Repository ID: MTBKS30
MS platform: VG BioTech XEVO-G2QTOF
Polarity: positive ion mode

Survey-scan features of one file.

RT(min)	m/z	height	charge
10.02	176.096	1.4e2	-
10.02	223.989	3.2e2	-
10.02	182.957	1.6e2	-
10.02	674.215	1.4e2	-
10.03	422.276	2.5e2	-
10.03	156.992	2.2e2	-
10.03	91.501	2.1e2	-
10.03	90.502	2.0e2	-
10.03	131.536	1.6e2	-
10.03	637.274	1.5e2	-
10.03	283.259	2.8e2	-
10.03	484.329	2.1e2	-
10.03	403.266	1.5e2	-
10.03	484.340	3.0e2	-
10.03	190.955	2.0e2	-
10.03	675.220	1.6e2	-
10.04	148.060	3.4e2	-
10.04	421.283	2.7e2	-
10.04	657.218	3.3e2	-
10.04	138.055	2.4e2	-
10.04	674.233	1.7e2	-
10.04	205.197	1.5e2	-
10.05	675.236	2.2e2	-
10.05	673.222	1.9e2	-
10.05	140.999	1.6e2	-
10.05	169.086	3.1e2	-
10.05	673.210	1.3e2	-
10.05	149.024	7.2e2	-
10.05	178.990	1.7e2	-
10.05	165.984	1.6e2	-
10.05	281.245	1.5e2	-
10.06	355.098	1.6e2	-
10.06	279.158	2.7e2	-
10.07	251.138	3.0e2	-
10.07	279.233	2.4e2	-
10.07	421.273	1.6e2	-
10.07	354.412	1.6e2	-
10.07	131.529	1.4e2	-
10.07	160.982	1.8e2	-
10.07	101.070	1.8e2	-
